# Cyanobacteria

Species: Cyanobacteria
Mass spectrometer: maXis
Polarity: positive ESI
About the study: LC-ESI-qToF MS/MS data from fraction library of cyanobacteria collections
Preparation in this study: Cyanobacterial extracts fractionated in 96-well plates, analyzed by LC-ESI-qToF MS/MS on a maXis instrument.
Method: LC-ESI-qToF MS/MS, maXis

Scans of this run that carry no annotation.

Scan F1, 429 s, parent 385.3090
#mz|height
131.0873|44
151.0775|38
153.0607|39
217.0883|43
223.1358|53
241.0776|39
266.0218|37
267.0844|44
267.1299|58
271.3166|44
282.8790|38
293.1743|53
300.1747|46
300.8095|47
303.1857|66
317.9090|50
320.1380|54
325.2305|57
330.1328|50
341.1482|39
341.2769|50
369.2539|74
372.6926|38
375.3485|44
381.3092|81
382.3683|44
383.2248|64
383.2733|100

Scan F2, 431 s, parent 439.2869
#mz|height
135.1151|10
183.0357|12
183.1192|9
183.1758|9
220.9325|9
229.1009|9
238.0220|9
239.1503|9
240.0993|9
243.9450|11
249.0824|10
259.0628|9
262.0345|10
263.1505|8
269.1412|10
275.1696|9
297.1297|9
297.1928|9
309.1318|100
313.1859|9
315.1784|11
342.7018|8
356.1096|8
393.2442|9
415.1809|20
421.2559|14
423.0605|9
437.2916|9

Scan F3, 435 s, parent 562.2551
#mz|height
127.0802|28
135.0492|26
160.9659|29
167.0448|28
198.9668|27
214.1742|27
251.1880|26
281.0991|49
287.1022|35
335.1164|28
353.1291|46
395.1654|27
421.2100|29
436.2861|28
464.6705|28
481.2018|36
490.2759|35
497.2740|40
510.7670|29
515.1917|33
547.3120|36
548.2484|29
552.3625|31
557.2249|27
559.2243|100
559.7290|58
560.2370|49
560.4025|29

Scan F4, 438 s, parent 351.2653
#mz|height
115.9420|41
133.0866|34
134.0919|29
135.1125|30
145.0161|26
151.0957|98
152.1018|32
226.1277|43
261.2164|28
271.1166|28
275.7175|40
292.9290|27
298.8759|34
333.2996|100
334.3091|46
334.3373|34
336.3128|32
349.1686|67
349.2726|27

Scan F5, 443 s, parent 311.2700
#mz|height
90.9791|9
126.9706|8
131.0898|8
141.0483|12
163.0731|7
175.0728|8
198.1426|9
199.1076|9
212.1898|8
231.1479|15
232.1506|8
238.1018|9
241.1984|8
242.1731|8
243.9263|8
248.1315|7
252.1134|8
254.1781|10
272.2159|13
278.1623|10
283.1304|9
284.2919|8
303.1410|10
306.2435|7
309.1272|13
309.2028|100

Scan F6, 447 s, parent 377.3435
#mz|height
107.0661|3
133.0854|15
151.0947|6
177.1110|10
178.1184|3
179.1117|3
183.2104|3
194.9807|3
195.1221|100
196.1246|10
197.1294|3
197.7782|3
284.0818|3
299.1959|3
313.8796|3
337.1308|3
350.0763|3
375.2489|2

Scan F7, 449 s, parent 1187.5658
#mz|height
207.1002|65
221.0415|85
227.1434|73
255.8972|61
279.1153|68
289.1462|85
315.9882|69
368.1415|63
370.2487|63
409.2390|65
412.1188|74
426.0369|74
481.1896|71
539.2216|81
550.3849|68
555.9368|69
567.2379|81
579.1746|65
699.3858|82
739.2986|74
754.9966|74
816.3190|95
825.3335|97
867.4629|100
1032.5826|65
1069.5555|61
1083.4719|61
1139.5052|65

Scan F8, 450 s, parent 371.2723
#mz|height
109.0980|18
195.1224|17
217.1527|26
220.9379|17
221.1924|17
248.2470|21
253.1474|20
320.2374|25
347.1368|16
368.7221|23
369.1140|12
369.2561|81
369.2957|100

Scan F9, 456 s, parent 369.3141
#mz|height
111.1195|28
159.1125|20
188.9851|26
205.1224|34
216.9206|21
229.1438|18
238.1654|22
254.8980|28
256.0305|22
277.1862|22
287.3176|34
289.1437|29
302.2395|21
318.1708|24
321.2171|29
327.1909|19
329.1670|29
329.6547|21
350.2693|51
355.0836|20
357.1794|25
367.0227|23
367.1927|25
367.2363|60
367.2798|100
367.3354|25

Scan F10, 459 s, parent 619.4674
#mz|height
109.0983|83
133.0915|78
137.0656|100
141.0532|85
144.0593|62
145.1124|68
151.1047|80
187.1081|73
226.8771|67
259.0822|77
261.1205|67
287.1739|67
288.9203|65
333.2036|68
335.2121|93
338.2179|75
358.2276|65
423.1713|68
434.2143|88
456.2540|62
473.3747|63
565.2550|70
566.7987|62
570.3106|62
603.3493|63
617.3366|78
617.3967|73
617.5165|62

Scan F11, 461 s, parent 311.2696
#mz|height
92.0530|37
126.0929|40
141.0506|38
159.0352|44
161.1278|41
185.0282|38
185.0688|46
199.1524|54
212.0042|38
236.0301|54
249.1047|45
257.1504|51
259.1811|44
271.1595|37
277.2998|55
283.1504|60
294.8810|38
309.1343|100
309.2019|44

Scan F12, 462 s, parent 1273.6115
#mz|height
121.0990|67
141.0578|79
155.0768|71
158.9639|78
201.1151|79
226.0981|71
283.0568|67
337.2191|84
408.7004|79
481.1968|69
491.2735|90
759.3138|71
778.3700|67
780.3148|71
825.3500|95
894.7233|71
911.3668|86
916.9774|69
917.5560|69
949.4813|95
983.0630|69
1003.5881|71
1072.9712|72
1137.0229|69
1160.3495|91
1192.6606|69
1194.6411|100
1219.2295|71

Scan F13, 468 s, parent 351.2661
#mz|height
130.0888|29
151.0969|100
154.9972|25
196.0661|23
245.2239|31
271.0936|42
281.9189|31
303.9312|22
331.3043|62
333.2464|28
333.3011|22
335.8676|40
336.3018|24
349.1832|26

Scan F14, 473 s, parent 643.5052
#mz|height
146.0440|79
163.1173|74
183.1111|100
187.0372|94
193.2424|79
218.9077|70
219.0991|72
227.9575|70
229.1280|83
269.1281|81
277.1758|83
314.1835|98
325.1543|79
342.2082|70
342.8750|66
359.0868|75
361.1642|68
367.1538|68
369.3041|83
377.1095|92
386.8264|68
421.2938|77
441.2525|68
447.8578|70
504.2710|83
641.2687|68
641.3726|68
641.8480|77

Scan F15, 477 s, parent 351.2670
#mz|height
107.0698|34
142.1595|43
149.1262|36
151.0960|100
156.1685|40
165.1207|31
175.1510|32
196.1700|28
210.1833|45
233.8143|32
237.1802|41
257.1684|36
261.2316|38
265.0413|38
321.8663|31
331.3007|31
333.2979|48
335.2943|67
349.1747|59
349.2617|33

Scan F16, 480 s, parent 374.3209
#mz|height
89.0565|18
107.0680|19
120.0649|21
133.0910|28
145.1046|23
161.0390|18
177.1140|19
187.1156|18
195.1210|100
226.9496|23
254.9172|22
265.1001|21
269.1958|19
273.1452|17
288.1619|22
288.9111|20
289.0985|17
304.8857|22
307.1454|21
308.9094|18
315.1907|16
331.1998|21
331.2940|24
332.0770|21
355.2864|24
356.3113|22
372.2578|19
372.3420|18

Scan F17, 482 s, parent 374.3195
#mz|height
107.0701|20
127.1385|18
133.0863|19
133.1071|21
134.1032|19
145.8609|23
146.9821|19
147.9815|20
195.1227|100
196.1328|18
205.0400|22
211.1989|21
218.9129|20
243.1739|21
257.2041|18
273.1816|18
292.1252|20
297.0650|20
309.1159|18
313.0653|24
316.1649|27
332.1605|18
333.1661|22
335.1526|20
353.1565|19
371.3138|26
372.2499|51
372.3194|21

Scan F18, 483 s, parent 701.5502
#mz|height
109.1012|52
140.0805|43
158.9621|74
160.9709|43
187.1075|43
205.1179|60
215.0956|54
226.9483|74
233.1550|46
233.2188|54
249.1477|45
313.2133|45
315.1996|44
339.2608|57
362.9273|43
363.2808|45
365.1877|44
374.3077|77
375.2247|60
375.3134|45
430.9131|100
433.1624|59
463.2257|56
653.7815|56
680.6790|47
685.1365|46
699.3837|62
699.7699|49

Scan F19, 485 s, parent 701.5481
#mz|height
212.0993|58
224.9974|76
226.9483|100
231.7497|55
245.0988|58
262.1883|71
300.9815|58
337.2692|95
355.2868|58
359.1723|62
362.9228|84
369.2610|55
377.2706|55
407.2558|55
415.3084|54
420.7084|83
430.9152|89
434.7197|55
493.8914|54
496.2740|71
521.2828|76
564.4012|54
571.2308|55
623.1603|54
632.8466|58
643.0264|54
682.4347|66
698.5184|55

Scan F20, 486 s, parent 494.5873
#mz|height
111.0443|34
164.9397|49
196.0412|31
207.2092|35
211.2166|53
213.2085|42
225.1591|34
226.9542|68
233.0489|33
278.2218|34
288.9188|100
290.9295|33
292.8984|32
311.1705|37
342.2115|33
346.2069|38
349.2466|34
394.2361|33
401.9201|41
405.2389|32
411.1137|47
429.2148|42
457.1208|32
486.2831|43
491.2509|42
492.2396|34
492.2879|54
492.4427|40

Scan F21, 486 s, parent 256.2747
#mz|height
49.9176|73
102.0898|83
116.1029|77
125.1024|83
154.1732|94
187.9882|88
209.2225|79
224.2030|77
242.1667|96
243.1060|100

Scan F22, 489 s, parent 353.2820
#mz|height
111.1219|42
114.0808|47
143.1789|53
177.1646|47
210.1736|49
229.1398|41
256.2701|40
267.1625|42
273.1787|48
278.2528|33
295.2809|42
313.2859|31
317.2883|53
331.3039|66
335.2953|61
338.3344|40
339.2576|42
351.1910|41
351.2484|100
351.7731|49

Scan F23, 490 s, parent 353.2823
#mz|height
113.0756|28
121.0400|36
121.0970|32
128.1464|40
133.0869|36
151.0974|42
153.1275|38
179.1842|30
209.1596|27
213.2002|33
220.9327|29
226.9491|27
245.2246|31
270.0532|30
279.1893|28
295.1789|38
295.2807|27
297.1279|35
307.1536|27
313.2990|35
314.2925|30
330.6762|42
331.3038|30
334.3200|27
344.6984|30
351.1983|39
351.2470|100
351.2818|42

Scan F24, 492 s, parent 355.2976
#mz|height
56.0778|10
109.0569|9
109.1019|11
113.9600|9
123.0786|10
141.1101|10
173.1298|12
195.0370|10
197.0547|12
203.1387|10
217.0803|9
220.9374|16
239.2031|9
255.2697|9
257.2085|9
259.1465|10
277.1812|10
285.6955|10
288.9263|13
310.2723|16
318.0272|9
319.2458|9
331.3036|17
332.3056|24
337.3112|11
338.3396|23
353.2658|100
353.3086|25

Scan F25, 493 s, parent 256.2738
#mz|height
148.1244|81
149.1363|75
156.1391|71
178.9918|67
187.9962|85
195.1418|71
196.1245|100
208.0952|69
213.8830|81
237.1777|71
238.2242|75
243.0468|90
254.1585|88

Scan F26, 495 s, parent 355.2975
#mz|height
58.9635|23
99.0632|21
101.0005|23
101.0406|19
105.0693|24
127.1137|23
136.0857|19
158.9644|19
173.1078|25
207.9801|21
240.2186|22
279.2279|20
281.2670|22
288.9235|24
293.8863|20
299.0508|27
303.1884|25
308.1401|20
313.2900|23
315.2804|22
321.8167|22
325.1494|21
331.3012|60
332.2969|44
338.3398|51
353.1435|20
353.2091|29
353.2659|100

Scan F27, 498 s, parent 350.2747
#mz|height
105.0694|37
131.0006|36
137.1303|39
145.0974|33
187.1456|41
223.0492|37
231.1473|37
239.2327|37
241.1452|44
245.2267|35
257.2487|32
281.8985|33
313.2744|94
314.2885|35
331.2086|37
331.2950|100
333.3005|37
334.2968|38

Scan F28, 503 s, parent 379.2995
#mz|height
146.0751|62
183.0354|67
195.1208|72
244.1436|58
304.2486|100
323.2651|70
340.2260|62
357.9218|62
377.1244|88
377.2034|67
377.2590|47

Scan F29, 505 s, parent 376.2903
#mz|height
155.0792|48
165.0088|42
207.1348|44
212.0912|55
213.1156|46
233.0672|47
237.0556|53
244.1507|100
256.7165|47
309.1376|48
317.2026|44
321.2166|78
339.2138|41
340.2869|40
353.6647|45
353.7021|42
355.2816|33
373.4578|45
374.3045|41

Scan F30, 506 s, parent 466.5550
#mz|height
135.0477|68
209.0640|55
214.2529|72
243.2828|55
243.9383|89
288.9196|68
353.2632|43
404.2856|80
413.9797|65
419.1917|63
426.2178|74
436.2821|66
463.3341|100
463.4499|68

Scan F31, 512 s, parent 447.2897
#mz|height
189.0811|4
263.1628|3
313.2979|5
319.1200|4
327.2241|4
376.7686|5
379.2821|100
379.3382|4
380.2828|34
381.2833|3
382.2834|3
385.1948|3
401.2574|14
430.1714|4
445.2863|7

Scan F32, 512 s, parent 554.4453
#mz|height
112.0237|5
121.1009|5
130.9976|8
188.0862|5
195.0974|5
207.1299|6
233.0031|5
237.1104|5
244.1491|16
245.1583|6
255.2035|6
321.2030|12
322.2073|5
339.2204|12
339.2941|7
341.2361|5
357.2327|13
366.2154|5
376.2738|100
376.7745|49
376.8574|6
377.2759|17
377.7737|6
378.2628|5
378.7791|5
386.2619|6
396.2458|8
551.6169|6

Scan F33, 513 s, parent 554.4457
#mz|height
109.1002|6
131.0035|14
149.0092|7
203.0162|6
207.1364|14
223.0496|7
223.0794|7
244.1494|28
246.1288|7
253.1586|8
267.2635|6
321.2107|14
322.2131|8
327.2678|7
339.2240|26
339.3861|6
340.2261|8
346.1441|7
349.0757|6
376.2715|100
376.7740|74
377.2778|20
377.7823|8
379.2856|7
413.2567|10
442.2562|7
481.3013|7
528.4890|6

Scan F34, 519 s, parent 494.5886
#mz|height
139.0719|29
160.9837|35
162.9875|29
221.0801|30
226.9494|100
227.1405|32
237.0554|32
259.0912|31
282.3102|30
288.9300|83
308.2212|32
331.1714|37
341.1923|30
351.2224|31
352.2547|32
362.9095|30
373.2153|52
379.2765|42
382.6797|35
384.2894|32
393.1974|36
395.2840|35
407.6705|39
414.4052|42
418.7234|39
435.2478|36
492.3163|39
492.4383|33

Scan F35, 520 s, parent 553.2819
#mz|height
101.1347|48
121.1009|49
195.0640|40
195.1029|48
254.0918|43
264.9577|66
286.2529|45
288.9199|43
299.1441|49
373.1841|48
376.7672|56
386.2501|47
392.8576|40
393.2707|69
395.2819|44
395.3271|43
401.2655|55
410.7259|58
422.2206|42
425.7944|52
430.7247|42
475.2805|56
492.9236|47
494.8389|60
506.0233|46
543.0410|48
551.3152|100
551.4101|96

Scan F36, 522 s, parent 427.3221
#mz|height
123.0800|30
153.0972|22
172.9926|25
181.0611|29
199.0253|21
204.1828|28
226.9522|69
237.1559|21
261.1256|23
265.1388|22
267.1747|22
291.0338|22
294.1934|26
297.1435|23
310.2714|22
330.3163|22
356.2433|24
367.1828|22
367.3239|25
368.7978|23
386.7621|24
396.3441|23
407.1631|26
415.2270|22
424.2878|26
425.2810|100
425.3253|35
425.4505|37

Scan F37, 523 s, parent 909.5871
#mz|height
158.9650|10
159.1149|9
167.0677|9
193.0148|10
211.0511|9
212.0701|10
212.0991|12
219.1689|10
273.1088|11
294.1251|9
299.1953|10
411.1125|10
435.2092|9
462.2145|9
520.8008|11
525.2571|10
528.2949|9
553.2526|100
554.2524|47
555.2570|14
610.3135|11
686.4592|9
699.5370|9
738.4503|9
794.3685|11
847.3489|9
887.5305|12
909.5873|11

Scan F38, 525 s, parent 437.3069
#mz|height
141.0645|68
144.0015|75
174.0757|65
241.1112|65
253.0522|73
269.1045|60
281.1906|57
282.1492|60
282.2228|53
299.1915|55
301.0853|57
323.1037|85
325.1318|59
339.2303|100
353.0765|59
369.2036|52
369.6895|59
382.9323|92
384.2030|60
385.0422|56
386.3517|61
395.2444|55
401.2534|53
417.3107|60
417.3392|57
427.2329|85
434.2458|53
435.1932|59

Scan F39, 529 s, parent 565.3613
#mz|height
158.9706|22
226.9485|49
230.1324|21
235.1280|48
236.1343|29
294.2391|19
311.1920|23
314.2859|21
322.0823|19
341.8918|26
360.3515|21
362.9283|26
388.7234|20
420.2747|24
430.9153|37
453.2752|22
466.5400|20
477.2278|22
486.2838|20
492.2668|20
509.2895|22
525.2549|21
547.3228|22
562.2633|20
562.3612|100
562.8693|39
563.3151|26
563.3608|66

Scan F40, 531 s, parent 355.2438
#mz|height
103.0555|30
119.0532|45
125.1337|55
135.0502|37
137.1376|28
158.9649|30
194.1869|31
221.0448|29
238.9440|30
243.0504|34
245.2367|39
247.2391|49
261.2135|32
265.2540|80
266.2493|37
267.8430|34
297.2407|30
299.0415|31
313.2943|65
314.2952|58
320.1596|41
323.2225|31
325.2141|30
331.3032|100
332.3017|52
339.2868|98
340.2898|30
353.2641|51

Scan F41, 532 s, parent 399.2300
#mz|height
121.1077|16
141.0506|35
141.0766|22
156.1468|20
159.1154|17
194.0731|19
211.9201|18
233.1492|18
239.2399|20
261.2552|17
269.2487|18
270.3144|16
272.2979|22
286.3087|17
308.2004|19
311.2864|20
316.1832|22
322.1927|19
339.2893|23
357.1091|17
357.1398|17
373.2581|17
381.3288|21
382.3178|31
396.4207|27
397.1779|20
397.2922|100
397.3803|18

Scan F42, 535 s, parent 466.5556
#mz|height
88.9799|78
121.1014|90
123.0763|84
140.0716|100
172.0576|80
226.9552|76
242.2726|86
264.0815|82
299.1831|82
464.3798|72

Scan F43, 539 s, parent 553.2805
#mz|height
109.0628|6
137.0606|15
142.0855|6
159.0609|8
202.9199|6
216.9246|6
226.9498|7
273.0974|6
295.1176|32
299.1494|10
313.2741|8
352.6848|6
352.8922|6
383.2789|8
397.2961|32
398.3002|14
423.3087|8
424.3102|10
449.3236|10
518.3354|11
518.8466|8
519.2459|8
549.9470|7
550.3394|7
550.5913|6
550.6371|7
551.3199|100
551.5854|6

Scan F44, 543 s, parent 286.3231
#mz|height
69.0782|17
97.0595|21
141.0554|19
170.9912|27
212.1434|17
220.9507|24
236.1555|20
247.1385|18
254.0258|21
258.9153|18
262.1662|22
265.1754|18
267.1725|22
268.2965|45
269.2946|19
270.3113|25
284.2960|100

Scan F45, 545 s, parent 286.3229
#mz|height
113.1327|16
114.0895|18
117.0896|21
147.0030|18
182.8931|17
183.0627|16
198.0727|18
202.1892|20
218.1105|15
220.9319|31
221.2167|16
229.1251|18
242.2414|18
261.9315|22
261.9863|15
263.1764|17
268.0936|18
268.2963|22
276.2868|16
283.1742|19
284.2960|100

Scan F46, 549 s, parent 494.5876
#mz|height
121.1035|53
172.9960|60
195.1452|60
226.9511|97
238.1174|56
239.1351|60
246.8197|56
249.0794|56
288.9158|66
292.9637|56
305.2171|58
343.1111|56
346.1594|70
351.2065|60
359.2492|70
362.9557|56
391.1525|68
397.2262|71
405.7205|55
413.8471|59
424.8926|59
435.2735|59
437.2940|58
453.3251|100
461.7205|55
478.2720|75
491.3438|95
492.1257|58

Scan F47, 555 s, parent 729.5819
#mz|height
95.0464|56
153.1519|68
158.9649|56
179.1066|58
221.0448|55
226.9458|62
236.1096|68
238.9010|58
242.9356|62
250.8760|70
314.2716|59
373.7234|73
381.0892|56
381.2563|62
397.2929|55
456.2024|68
460.9847|63
477.1839|60
494.5709|78
542.3281|60
585.7853|56
599.3123|67
649.3729|56
685.4290|75
686.4371|67
727.2352|68
727.4596|100
727.5056|79

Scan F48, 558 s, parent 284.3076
#mz|height
68.9194|39
101.0608|39
102.0903|100
119.1617|58
126.1040|41
141.1262|49
147.1089|54
168.8609|38
172.1381|38
172.8805|42
186.1868|50
191.1808|48
210.2226|42
215.1425|45
223.1328|42
225.1352|38
227.2095|45
233.8852|38
240.8520|42
241.1178|44
242.2455|41
248.2489|47
251.1217|44
265.2583|58
277.2466|49
278.7100|43
282.2821|57
282.7484|48

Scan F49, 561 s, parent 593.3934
#mz|height
95.0830|52
151.1090|36
159.0623|36
185.1767|36
221.0294|37
226.9524|60
261.1805|38
303.2301|47
323.1477|69
337.1207|81
341.1955|100
351.1864|48
383.2164|38
395.2674|41
397.3356|47
404.1569|46
414.2099|37
419.2691|58
453.3488|41
489.3583|36
494.5689|64
495.5708|53
534.4156|41
568.0195|37
576.3751|40
586.3473|38
591.3672|96
591.8690|41

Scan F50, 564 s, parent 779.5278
#mz|height
138.0291|7
141.0541|6
155.0665|5
171.1157|5
226.9528|7
255.1684|5
329.1530|5
378.0250|5
381.2990|11
383.1971|5
383.3116|6
397.2944|10
397.3280|5
421.2885|6
423.3432|100
423.8539|6
424.3455|37
430.6874|7
430.8485|7
468.1736|5
494.5749|7
519.2899|6
523.5851|5
561.1059|6
603.8215|5
619.3456|5
694.4830|5
777.5190|7

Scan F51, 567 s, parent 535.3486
#mz|height
223.1325|85
249.0849|100
256.3016|68
285.0184|70
311.1069|68
339.1105|83
393.1298|75
397.2861|45
419.2688|66
469.3199|72
469.7987|70
471.7939|66
473.2303|68
496.2971|89
497.2859|79
517.2739|74
519.4263|89
532.3493|72
532.3889|91
532.8804|77
533.3256|64
